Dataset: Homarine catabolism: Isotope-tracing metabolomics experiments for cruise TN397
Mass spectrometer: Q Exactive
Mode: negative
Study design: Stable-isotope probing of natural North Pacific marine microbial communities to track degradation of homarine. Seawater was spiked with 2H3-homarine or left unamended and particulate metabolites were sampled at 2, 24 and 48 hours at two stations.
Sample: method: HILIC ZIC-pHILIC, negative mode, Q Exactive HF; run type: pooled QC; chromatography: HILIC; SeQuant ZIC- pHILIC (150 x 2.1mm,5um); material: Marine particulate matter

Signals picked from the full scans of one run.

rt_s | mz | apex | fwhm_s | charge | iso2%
957 | 201.0889 | 5.2e4 | 10 | - | -
957 | 218.0679 | 4.9e4 | 15 | - | -
957 | 217.0725 | 4.7e4 | 8 | - | -
957 | 185.0462 | 4.7e4 | 17 | - | -
958 | 104.0243 | 1.6e5 | 80 | - | -
958 | 214.0804 | 9.3e4 | 14 | - | -
958 | 131.0604 | 4.2e4 | 13 | - | -
958 | 183.0670 | 1.3e5 | 23 | - | -
958 | 176.0459 | 7.5e4 | 17 | - | -
958 | 180.0772 | 7.2e4 | 34 | - | -
958 | 168.0407 | 6.2e4 | 19 | - | -
958 | 229.0842 | 6.1e4 | 33 | - | -
958 | 211.0734 | 5.9e4 | 40 | - | -
958 | 144.0194 | 4.2e4 | 20 | - | -
958 | 94.9631 | 4.0e4 | 16 | - | -
959 | 147.0667 | 3.5e5 | 40 | - | -
959 | 186.0779 | 3.1e5 | 40 | - | -
959 | 134.0714 | 2.0e5 | 51 | - | -
959 | 98.0348 | 1.8e5 | 25 | - | -
959 | 137.0459 | 1.2e5 | 15 | - | -
960 | 189.0776 | 2.5e5 | 35 | - | -
960 | 160.0620 | 1.6e5 | 22 | - | -
960 | 97.0032 | 7.7e4 | 72 | - | -
960 | 80.0242 | 6.6e4 | 37 | - | -
960 | 177.0411 | 6.5e4 | 16 | - | -
960 | 125.0710 | 5.0e4 | 42 | - | -
960 | 167.0568 | 4.3e4 | 7 | - | -
961 | 83.9930 | 7.4e4 | 55 | - | -
961 | 139.0616 | 4.2e4 | 5 | - | -
961 | 220.0838 | 4.2e4 | 10 | - | -
962 | 61.0367 | 5.1e4 | 7 | - | -
963 | 109.0032 | 5.1e4 | 19 | - | -
963 | 171.1383 | 4.0e4 | 9 | - | -
964 | 61.0174 | 2.9e5 | 5 | - | -
964 | 116.0342 | 8.6e4 | 55 | - | -
964 | 172.0509 | 5.8e4 | 18 | - | -
964 | 190.0617 | 4.4e4 | 19 | - | -
965 | 149.0823 | 4.3e4 | 15 | - | -
967 | 99.9247 | 4.0e4 | 14 | - | -
970 | 82.9598 | 8.5e4 | 104 | - | -
970 | 115.0502 | 6.5e4 | 28 | - | -
970 | 122.0237 | 5.1e4 | 28 | - | -
970 | 141.0660 | 4.7e4 | 6 | - | -
970 | 255.1000 | 4.5e4 | 16 | - | -
971 | 182.0564 | 5.7e4 | 10 | - | -
971 | 125.0538 | 4.2e4 | 6 | - | -
971 | 132.0386 | 4.1e4 | 6 | - | -
972 | 140.0456 | 2.1e5 | 8 | - | -
972 | 96.0080 | 1.8e5 | 18 | - | -
972 | 94.0035 | 1.8e5 | 32 | - | -
972 | 141.0296 | 6.8e4 | 70 | - | -
972 | 182.0465 | 6.0e4 | 6 | - | -
972 | 170.0465 | 5.6e4 | 12 | - | -
972 | 230.1047 | 5.6e4 | 5 | - | -
972 | 112.0029 | 5.5e4 | 57 | - | -
972 | 99.0076 | 4.7e4 | 7 | - | -
973 | 61.0010 | 4.2e5 | 8 | - | -
973 | 61.0359 | 1.1e5 | 28 | - | -
973 | 93.0447 | 8.3e4 | 23 | - | -
973 | 112.0505 | 5.5e4 | 39 | - | -
974 | 165.0407 | 7.1e4 | 37 | - | -
974 | 256.9465 | 4.3e4 | 24 | - | -
975 | 68.0242 | 8.6e4 | 36 | - | -
975 | 187.0732 | 4.5e4 | 9 | - | -
975 | 124.0586 | 4.0e4 | 13 | - | -
976 | 93.0002 | 4.7e4 | 5 | - | -
976 | 127.0139 | 4.4e4 | 22 | - | -
977 | 149.0541 | 6.1e4 | 19 | - | -
977 | 215.0095 | 4.4e4 | 8 | - | -
978 | 94.0287 | 2.4e5 | 93 | - | -
978 | 172.0621 | 2.1e5 | 18 | - | -
978 | 178.0615 | 1.2e5 | 21 | - | -
978 | 159.0304 | 9.6e4 | 56 | - | -
978 | 142.0401 | 8.9e4 | 20 | - | -
978 | 205.0727 | 8.7e4 | 13 | - | -
978 | 118.0036 | 7.6e4 | 48 | - | -
978 | 85.0395 | 7.0e4 | 49 | - | -
978 | 123.0665 | 6.0e4 | 20 | - | -
978 | 125.0710 | 5.7e4 | 18 | - | -
978 | 131.0433 | 5.7e4 | 17 | - | -
978 | 147.0555 | 5.6e4 | 17 | - | -
978 | 137.0710 | 5.3e4 | 20 | - | -
978 | 219.0884 | 4.2e4 | 17 | - | -
978 | 119.0478 | 4.2e4 | 14 | - | -
978 | 229.0841 | 4.2e4 | 14 | - | -
978 | 156.0405 | 4.0e4 | 11 | - | -
979 | 96.0556 | 2.1e5 | 26 | - | -
979 | 108.0556 | 1.8e5 | 21 | - | -
979 | 135.0553 | 1.8e5 | 32 | - | -
979 | 117.0197 | 1.2e5 | 13 | - | -
979 | 107.0368 | 1.1e5 | 29 | - | -
979 | 147.0303 | 9.7e4 | 20 | - | -
979 | 158.0715 | 8.6e4 | 16 | - | -
979 | 151.0504 | 8.4e4 | 20 | - | -
979 | 132.0386 | 5.4e4 | 7 | - | -
979 | 192.0774 | 5.3e4 | 6 | - | -
979 | 242.1046 | 5.1e4 | 7 | - | -
979 | 158.0544 | 4.8e4 | 6 | - | -
979 | 160.0701 | 4.8e4 | 17 | - | -
979 | 178.0808 | 4.7e4 | 6 | - | -
979 | 168.0408 | 4.1e4 | 7 | - | -
980 | 108.0385 | 1.4e5 | 10 | - | -
980 | 191.0569 | 1.1e5 | 23 | - | -
980 | 214.0814 | 9.3e4 | 12 | - | -
980 | 200.0573 | 8.3e4 | 32 | - | -
980 | 172.0509 | 7.9e4 | 20 | - | -
980 | 96.0192 | 7.4e4 | 77 | - | -
980 | 239.1052 | 6.9e4 | 36 | - | -
980 | 92.0130 | 5.8e4 | 13 | - | -
980 | 99.0552 | 5.6e4 | 57 | - | -
980 | 211.0735 | 5.1e4 | 14 | - | -
980 | 243.0999 | 5.1e4 | 14 | - | -
980 | 139.0615 | 4.8e4 | 12 | - | -
981 | 160.0508 | 2.0e5 | 20 | - | -
981 | 95.0603 | 8.8e4 | 22 | - | -
981 | 176.0459 | 7.5e4 | 47 | - | -
981 | 103.0290 | 4.4e4 | 5 | - | -
982 | 149.0460 | 3.3e5 | 42 | - | -
982 | 149.9618 | 5.5e4 | 8 | - | -
982 | 155.0453 | 5.4e4 | 22 | - | -
982 | 226.0733 | 5.3e4 | 15 | - | -
982 | 185.0462 | 5.3e4 | 6 | - | -
982 | 82.0480 | 5.2e4 | 9 | - | -
983 | 202.0730 | 1.6e5 | 45 | - | -
983 | 184.0622 | 1.2e5 | 20 | - | -
983 | 121.0590 | 5.4e4 | 8 | - | -
983 | 207.0883 | 4.4e4 | 30 | - | -
983 | 80.0106 | 4.3e4 | 8 | - | -
984 | 144.0194 | 4.3e4 | 8 | - | -
984 | 190.0617 | 4.3e4 | 21 | - | -
984 | 61.0044 | 7.6e4 | 30 | - | -
984 | 61.0430 | 5.2e4 | 7 | - | -
986 | 61.0269 | 9.0e4 | 15 | - | -
987 | 213.0884 | 6.5e4 | 7 | - | -
987 | 149.0823 | 5.4e4 | 6 | - | -
987 | 203.0569 | 4.7e4 | 22 | - | -
987 | 218.1045 | 4.7e4 | 11 | - | -
989 | 153.0661 | 4.6e4 | 16 | - | -
989 | 171.1383 | 4.2e4 | 17 | - | -
989 | 88.0392 | 4.0e4 | 7 | - | -
990 | 93.0002 | 4.3e4 | 12 | - | -
992 | 99.0076 | 4.3e4 | 12 | - | -
993 | 214.0797 | 8.1e4 | 21 | - | -
994 | 94.9920 | 4.8e4 | 11 | - | -
995 | 228.0697 | 6.8e4 | 71 | - | -
995 | 188.0936 | 6.6e4 | 33 | - | -
995 | 102.9876 | 6.2e4 | 34 | - | -
995 | 199.0734 | 6.0e4 | 8 | - | -
996 | 199.0619 | 6.6e4 | 61 | - | -
996 | 156.9423 | 4.1e4 | 16 | - | -
996 | 97.9720 | 4.6e4 | 13 | - | -
997 | 125.0346 | 3.3e5 | 37 | - | -
997 | 187.0619 | 2.1e5 | 25 | - | -
997 | 133.0397 | 2.1e5 | 18 | - | -
997 | 150.0300 | 1.4e5 | 27 | - | -
997 | 139.0503 | 1.4e5 | 21 | - | -
997 | 84.0272 | 1.4e5 | 40 | - | -
997 | 185.0827 | 1.1e5 | 14 | - | -
997 | 225.0891 | 9.7e4 | 21 | - | -
997 | 191.0932 | 8.7e4 | 8 | - | -
997 | 61.0270 | 8.6e4 | 25 | - | -
997 | 213.0889 | 7.8e4 | 7 | - | -
997 | 80.0242 | 6.9e4 | 49 | - | -
997 | 149.0823 | 6.3e4 | 6 | - | -
997 | 137.0710 | 6.0e4 | 18 | - | -
997 | 125.0710 | 5.8e4 | 21 | - | -
997 | 170.0465 | 5.7e4 | 18 | - | -
997 | 167.0567 | 5.5e4 | 13 | - | -
997 | 211.0734 | 5.5e4 | 18 | - | -
997 | 168.0407 | 5.2e4 | 18 | - | -
997 | 255.0998 | 4.7e4 | 16 | - | -
997 | 178.0727 | 4.4e4 | 9 | - | -
997 | 109.0508 | 4.3e4 | 25 | - | -
998 | 122.0542 | 5.4e4 | 8 | - | -
998 | 229.0842 | 5.0e4 | 23 | - | -
998 | 205.1594 | 4.9e4 | 38 | - | -
999 | 61.0174 | 3.8e5 | 6 | - | -
999 | 230.1045 | 6.0e4 | 41 | - | -
999 | 256.9465 | 4.6e4 | 11 | - | -
999 | 103.0290 | 4.4e4 | 7 | - | -
999 | 149.9618 | 4.3e4 | 13 | - | -
1000 | 185.0461 | 4.3e4 | 11 | - | -
1000 | 217.0725 | 4.0e4 | 12 | - | -
1001 | 108.0322 | 6.4e4 | 16 | - | -
1001 | 242.1047 | 4.7e4 | 7 | - | -
1001 | 153.0660 | 4.6e4 | 17 | - | -
1002 | 141.0659 | 5.7e4 | 26 | - | -
1002 | 153.0297 | 5.4e4 | 6 | - | -
1002 | 241.0844 | 5.0e4 | 6 | - | -
1002 | 144.0194 | 4.4e4 | 6 | - | -
1004 | 115.0057 | 7.7e4 | 39 | - | -
1004 | 88.0393 | 5.9e4 | 12 | - | -
1004 | 124.0586 | 4.4e4 | 23 | - | -
1004 | 94.9919 | 4.0e4 | 7 | - | -
1005 | 157.0113 | 6.4e4 | 77 | - | -
1006 | 96.0444 | 6.3e4 | 19 | - | -
1006 | 176.0572 | 5.7e4 | 41 | - | -
1007 | 97.0396 | 4.6e5 | 30 | - | -
1007 | 162.0665 | 3.5e5 | 32 | - | -
1007 | 161.0461 | 2.4e5 | 26 | - | -
